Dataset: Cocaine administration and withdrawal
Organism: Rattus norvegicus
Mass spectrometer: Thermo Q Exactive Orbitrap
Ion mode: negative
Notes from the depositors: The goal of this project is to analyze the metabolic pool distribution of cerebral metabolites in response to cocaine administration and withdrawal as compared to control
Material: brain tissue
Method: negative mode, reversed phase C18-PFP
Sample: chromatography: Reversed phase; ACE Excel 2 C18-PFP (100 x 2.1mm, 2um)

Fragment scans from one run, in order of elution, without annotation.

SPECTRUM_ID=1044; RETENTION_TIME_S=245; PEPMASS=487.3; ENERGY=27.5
m/e	Abundance
167.1	16
323.2	17
324.2	30
325.2	18
369.1	11
411.2	13
413.3	11
414.2	12
442.1	25
443.1	48
466.0	17
469.2	100
470.3	32
477.5	12
$$$$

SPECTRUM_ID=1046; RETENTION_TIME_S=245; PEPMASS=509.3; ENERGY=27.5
m/e	Abundance
389.3	33
390.3	6
447.6	2
473.2	13
474.3	7
491.2	100
492.3	29
$$$$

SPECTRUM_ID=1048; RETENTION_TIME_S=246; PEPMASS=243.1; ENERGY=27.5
m/e	Abundance
78.9	100
198.0	3
199.0	5
200.2	2
212.9	5
223.9	2
225.3	11
228.8	4
$$$$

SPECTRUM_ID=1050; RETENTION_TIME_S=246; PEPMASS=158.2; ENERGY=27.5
m/e	Abundance
112.9	1
158.2	100
$$$$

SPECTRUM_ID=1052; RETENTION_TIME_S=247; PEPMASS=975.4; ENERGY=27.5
m/e	Abundance
487.3	100
567.3	40
$$$$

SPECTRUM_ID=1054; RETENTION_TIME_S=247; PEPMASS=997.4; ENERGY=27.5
m/e	Abundance
509.3	26
571.3	3
589.2	100
590.2	4
$$$$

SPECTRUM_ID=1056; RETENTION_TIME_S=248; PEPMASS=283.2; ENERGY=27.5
m/e	Abundance
221.1	100
222.1	9
265.1	53
266.2	6
$$$$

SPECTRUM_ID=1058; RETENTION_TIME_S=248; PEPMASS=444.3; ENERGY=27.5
m/e	Abundance
146.1	8
181.1	10
225.1	13
305.3	9
314.1	32
315.2	14
382.3	12
385.1	9
400.3	100
401.3	27
411.2	6
425.3	14
426.4	44
427.3	14
$$$$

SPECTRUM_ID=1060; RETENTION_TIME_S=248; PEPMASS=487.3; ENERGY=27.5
m/e	Abundance
305.0	22
306.5	22
323.2	30
324.4	40
381.3	20
412.1	44
419.4	24
442.1	80
443.0	37
444.3	100
457.4	29
468.2	29
469.2	96
470.3	60
$$$$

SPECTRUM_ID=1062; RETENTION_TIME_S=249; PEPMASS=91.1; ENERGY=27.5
m/e	Abundance
59.0	6
71.0	10
89.0	5
91.1	100
$$$$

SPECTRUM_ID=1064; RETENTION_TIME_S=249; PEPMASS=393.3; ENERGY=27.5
m/e	Abundance
313.3	100
314.2	25
375.3	3
$$$$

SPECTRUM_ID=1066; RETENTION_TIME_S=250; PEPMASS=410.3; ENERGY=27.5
m/e	Abundance
127.9	16
281.2	76
282.3	11
365.1	5
366.3	11
367.3	4
392.2	100
393.2	19
$$$$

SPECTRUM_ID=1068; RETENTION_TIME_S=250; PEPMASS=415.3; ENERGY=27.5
m/e	Abundance
295.3	2
335.2	3
338.1	5
355.0	13
356.0	5
371.1	100
372.2	27
396.1	4
397.1	14
$$$$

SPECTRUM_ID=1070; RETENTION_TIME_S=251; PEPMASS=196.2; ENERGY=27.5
m/e	Abundance
96.9	100
98.9	5
$$$$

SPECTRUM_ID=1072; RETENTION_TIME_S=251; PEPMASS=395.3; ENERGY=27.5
m/e	Abundance
313.3	30
314.2	100
315.3	12
376.2	2
$$$$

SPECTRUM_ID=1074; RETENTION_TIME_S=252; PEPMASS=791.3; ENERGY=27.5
m/e	Abundance
766.7	100
770.5	6
775.3	2
776.6	48
777.4	5
$$$$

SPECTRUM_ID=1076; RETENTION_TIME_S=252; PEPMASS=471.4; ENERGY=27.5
m/e	Abundance
339.4	11
352.3	30
356.3	27
357.2	8
396.3	100
397.3	23
409.3	49
410.5	12
414.4	6
426.8	5
427.4	35
428.5	20
453.3	50
454.3	16
$$$$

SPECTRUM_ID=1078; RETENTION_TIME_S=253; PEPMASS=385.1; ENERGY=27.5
m/e	Abundance
305.1	100
306.1	17
$$$$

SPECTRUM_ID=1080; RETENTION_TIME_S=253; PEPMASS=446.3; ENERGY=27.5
m/e	Abundance
128.0	35
146.0	9
255.3	3
273.2	32
274.3	7
317.2	18
318.1	4
384.3	4
401.2	5
402.3	63
403.3	11
427.3	10
428.2	100
429.3	27
$$$$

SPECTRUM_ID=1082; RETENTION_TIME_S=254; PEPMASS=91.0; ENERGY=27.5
m/e	Abundance
59.0	3
71.0	8
88.9	3
91.1	100
$$$$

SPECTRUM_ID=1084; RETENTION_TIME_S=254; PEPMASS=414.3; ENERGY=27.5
m/e	Abundance
277.2	10
294.1	8
321.3	17
338.1	7
339.3	85
340.3	16
352.3	60
353.2	17
355.1	20
357.4	11
370.3	48
371.3	13
396.3	100
397.2	31
$$$$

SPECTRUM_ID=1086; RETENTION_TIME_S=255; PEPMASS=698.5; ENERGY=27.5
m/e	Abundance
320.2	34
395.1	57
531.1	54
584.5	46
600.8	44
609.2	38
630.1	37
635.8	87
653.2	99
654.1	37
666.8	74
679.0	73
680.4	100
681.4	90
$$$$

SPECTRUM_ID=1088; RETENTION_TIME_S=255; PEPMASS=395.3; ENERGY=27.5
m/e	Abundance
203.1	17
265.1	91
307.1	25
313.3	27
314.3	100
322.9	17
350.2	35
351.1	95
352.2	33
368.6	22
376.0	46
377.0	45
379.2	15
380.3	19
$$$$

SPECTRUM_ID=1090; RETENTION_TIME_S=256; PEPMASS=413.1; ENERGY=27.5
m/e	Abundance
277.3	9
294.3	17
321.3	17
326.3	11
338.1	5
339.3	87
352.3	32
355.1	12
357.4	7
368.2	9
370.3	35
394.2	9
395.2	15
396.3	100
$$$$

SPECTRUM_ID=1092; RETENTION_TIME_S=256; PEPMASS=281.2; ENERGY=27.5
m/e	Abundance
263.0	100
$$$$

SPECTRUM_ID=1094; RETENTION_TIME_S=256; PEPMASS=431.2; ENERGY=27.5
m/e	Abundance
159.9	100
161.0	17
288.1	6
304.1	32
305.1	10
325.1	6
345.1	4
387.3	3
391.2	8
398.1	4
408.2	4
412.1	9
413.2	9
414.1	4
$$$$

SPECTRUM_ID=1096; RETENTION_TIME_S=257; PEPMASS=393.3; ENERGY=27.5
m/e	Abundance
313.2	100
314.4	28
348.6	5
374.2	4
375.2	3
$$$$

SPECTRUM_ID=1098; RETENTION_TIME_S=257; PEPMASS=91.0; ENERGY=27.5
m/e	Abundance
59.0	4
70.9	5
89.0	4
90.9	100
$$$$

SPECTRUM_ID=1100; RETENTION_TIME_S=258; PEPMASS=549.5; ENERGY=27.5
m/e	Abundance
233.1	3
415.4	2
460.2	2
463.4	100
464.4	27
487.3	75
488.4	17
504.2	2
505.2	3
506.3	3
530.2	2
531.4	55
532.4	16
$$$$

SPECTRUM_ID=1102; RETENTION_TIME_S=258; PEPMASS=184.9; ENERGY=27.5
m/e	Abundance
72.7	3
89.0	16
92.0	3
96.9	10
115.1	12
122.8	7
125.1	3
139.3	15
140.2	11
141.0	25
155.2	3
166.2	13
167.1	100
185.1	38
$$$$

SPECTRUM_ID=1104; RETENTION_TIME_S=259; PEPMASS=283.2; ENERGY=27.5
m/e	Abundance
195.2	3
238.6	9
239.2	100
240.2	2
264.0	11
265.0	4
$$$$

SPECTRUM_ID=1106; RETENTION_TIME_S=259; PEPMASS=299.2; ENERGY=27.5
m/e	Abundance
113.0	4
130.9	7
184.8	11
206.0	4
211.0	4
224.1	100
225.2	13
227.1	4
237.2	14
254.4	4
255.3	25
256.2	5
281.1	23
283.1	5
$$$$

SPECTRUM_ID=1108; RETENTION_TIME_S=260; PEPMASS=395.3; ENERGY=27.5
m/e	Abundance
136.1	12
153.9	13
199.9	10
292.4	10
323.1	15
323.9	11
327.9	11
350.1	8
351.1	56
359.4	16
376.0	100
377.1	31
378.0	30
381.4	13
$$$$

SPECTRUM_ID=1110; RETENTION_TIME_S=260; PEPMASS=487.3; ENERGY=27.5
m/e	Abundance
345.2	28
361.3	87
383.3	44
423.3	30
427.2	21
438.1	18
441.3	24
442.8	100
443.5	43
454.3	27
461.3	21
468.3	52
469.1	63
470.0	42
$$$$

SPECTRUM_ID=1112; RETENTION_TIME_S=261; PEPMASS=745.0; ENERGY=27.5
m/e	Abundance
697.0	2
699.9	7
703.6	8
709.8	3
729.5	3
734.5	3
735.1	100
$$$$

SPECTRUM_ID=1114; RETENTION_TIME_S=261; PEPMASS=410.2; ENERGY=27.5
m/e	Abundance
128.1	35
154.1	7
252.1	11
252.8	3
281.2	100
282.2	11
323.3	4
341.7	3
365.3	19
366.1	29
367.2	2
391.6	9
392.4	17
393.3	3
$$$$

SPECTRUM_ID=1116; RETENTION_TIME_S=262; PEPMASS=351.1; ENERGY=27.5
m/e	Abundance
112.9	41
119.0	36
142.9	40
161.0	23
179.0	100
189.2	30
193.1	29
233.0	14
251.0	27
294.9	14
307.0	30
315.2	20
321.1	17
333.3	53
$$$$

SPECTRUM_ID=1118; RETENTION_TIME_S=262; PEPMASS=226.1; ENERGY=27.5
m/e	Abundance
83.0	2
167.1	3
181.1	3
182.2	7
184.1	100
185.1	6
$$$$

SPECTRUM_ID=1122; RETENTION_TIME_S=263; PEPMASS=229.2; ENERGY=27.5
m/e	Abundance
111.0	100
112.0	4
154.9	9
167.0	3
184.9	22
189.0	25
210.0	2
211.1	7
$$$$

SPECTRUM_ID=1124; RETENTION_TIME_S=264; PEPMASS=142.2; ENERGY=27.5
m/e	Abundance
70.9	3
86.0	1
95.0	1
96.9	1
98.9	1
101.0	3
102.9	1
113.0	2
114.0	1
123.1	2
125.1	3
127.0	1
133.0	1
142.0	100
$$$$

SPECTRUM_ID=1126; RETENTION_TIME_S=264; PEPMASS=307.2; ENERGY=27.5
m/e	Abundance
233.2	7
245.2	4
257.3	3
259.1	100
260.1	19
261.1	93
262.2	20
263.0	15
279.0	7
289.2	5
$$$$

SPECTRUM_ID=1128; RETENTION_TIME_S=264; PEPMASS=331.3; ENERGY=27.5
m/e	Abundance
162.0	31
163.0	4
189.1	5
243.2	35
244.2	7
251.2	2
253.1	5
269.2	62
270.2	12
287.2	100
288.2	19
295.2	3
313.2	30
314.3	9
$$$$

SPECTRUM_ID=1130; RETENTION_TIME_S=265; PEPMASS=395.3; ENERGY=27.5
m/e	Abundance
187.1	35
249.1	17
302.0	44
305.1	26
336.3	25
350.4	67
351.2	100
352.1	21
354.3	18
364.1	18
376.3	26
377.2	70
378.1	41
394.9	69
$$$$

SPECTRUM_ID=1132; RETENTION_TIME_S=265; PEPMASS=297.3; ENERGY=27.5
m/e	Abundance
235.2	100
236.2	14
253.2	2
278.2	12
279.1	49
280.2	10
$$$$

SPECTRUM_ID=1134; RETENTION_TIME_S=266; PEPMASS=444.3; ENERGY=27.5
m/e	Abundance
128.0	32
146.0	71
225.2	15
271.3	15
272.3	7
314.4	28
315.3	54
316.3	11
399.7	14
400.3	86
401.3	28
425.1	17
426.2	100
427.3	54
$$$$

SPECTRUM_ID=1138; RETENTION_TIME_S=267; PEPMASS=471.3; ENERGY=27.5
m/e	Abundance
308.5	33
320.2	29
341.4	26
357.3	20
395.4	28
403.0	21
425.2	24
426.3	61
427.3	54
428.3	31
452.7	61
453.4	100
454.2	68
456.3	36
$$$$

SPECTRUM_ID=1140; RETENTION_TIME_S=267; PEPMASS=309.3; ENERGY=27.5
m/e	Abundance
247.2	100
248.2	17
265.1	4
291.1	53
292.2	9
$$$$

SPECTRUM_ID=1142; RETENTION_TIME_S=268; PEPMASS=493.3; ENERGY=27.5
m/e	Abundance
281.1	3
296.9	3
331.2	3
364.6	3
373.3	14
374.4	7
448.1	3
449.2	5
450.1	3
472.2	3
473.4	3
474.7	13
475.3	100
476.3	32
$$$$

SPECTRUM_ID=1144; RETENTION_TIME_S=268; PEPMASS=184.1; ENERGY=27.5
m/e	Abundance
68.9	21
89.0	100
97.1	14
102.4	12
107.2	10
121.1	10
125.2	14
139.0	97
141.1	21
153.0	15
155.0	15
165.1	51
166.0	10
167.0	11
$$$$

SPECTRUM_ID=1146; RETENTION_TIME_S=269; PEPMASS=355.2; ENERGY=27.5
m/e	Abundance
161.9	47
163.0	3
193.1	7
237.1	3
267.4	2
310.2	6
311.2	100
312.1	4
336.1	3
337.2	2
338.0	3
$$$$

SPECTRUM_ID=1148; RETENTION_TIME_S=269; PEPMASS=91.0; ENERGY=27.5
m/e	Abundance
58.9	7
70.9	7
89.0	3
90.9	100
$$$$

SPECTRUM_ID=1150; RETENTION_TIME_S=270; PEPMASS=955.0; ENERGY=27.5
m/e	Abundance
922.4	6
928.5	12
929.4	6
931.3	20
932.0	8
934.0	13
935.0	2
937.1	21
937.7	100
939.3	2
940.5	9
$$$$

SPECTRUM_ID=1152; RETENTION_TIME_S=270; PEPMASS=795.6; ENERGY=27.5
m/e	Abundance
751.5	2
773.1	6
774.1	2
776.2	15
778.0	22
778.8	7
781.2	100
782.1	4
$$$$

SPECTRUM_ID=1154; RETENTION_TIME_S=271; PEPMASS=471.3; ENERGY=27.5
m/e	Abundance
162.1	4
195.1	11
343.4	4
383.2	4
396.4	40
397.9	8
426.1	16
427.2	15
428.1	9
438.2	4
444.5	4
452.6	24
453.3	100
454.2	24
$$$$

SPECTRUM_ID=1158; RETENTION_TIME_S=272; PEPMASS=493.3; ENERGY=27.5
m/e	Abundance
325.0	2
373.4	32
374.3	6
446.4	2
449.2	7
450.2	2
457.3	10
461.3	5
475.1	100
476.3	31
$$$$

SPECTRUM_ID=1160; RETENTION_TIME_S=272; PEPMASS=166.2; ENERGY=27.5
m/e	Abundance
92.7	4
97.0	4
113.0	4
121.0	37
122.7	77
135.0	4
136.0	9
136.9	32
148.4	6
149.1	100
150.0	10
151.1	8
157.2	64
166.1	53
$$$$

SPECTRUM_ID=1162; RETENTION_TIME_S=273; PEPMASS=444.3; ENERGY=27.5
m/e	Abundance
128.0	33
146.0	53
181.0	8
225.0	13
271.2	21
314.3	22
315.2	23
382.1	9
399.4	13
400.2	76
401.3	22
426.2	100
427.2	34
428.1	5
$$$$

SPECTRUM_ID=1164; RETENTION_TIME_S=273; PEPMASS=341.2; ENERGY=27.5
m/e	Abundance
223.1	100
230.9	3
241.1	5
267.1	3
297.1	19
298.2	17
323.1	5
$$$$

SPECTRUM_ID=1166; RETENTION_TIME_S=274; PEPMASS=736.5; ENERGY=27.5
m/e	Abundance
378.3	20
379.3	7
396.2	100
397.3	20
453.3	81
454.4	19
492.4	4
566.6	12
567.6	4
623.5	8
692.0	6
704.7	4
718.5	13
719.5	6
$$$$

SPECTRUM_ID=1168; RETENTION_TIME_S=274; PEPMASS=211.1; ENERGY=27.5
m/e	Abundance
146.2	2
147.9	4
154.0	100
167.0	42
$$$$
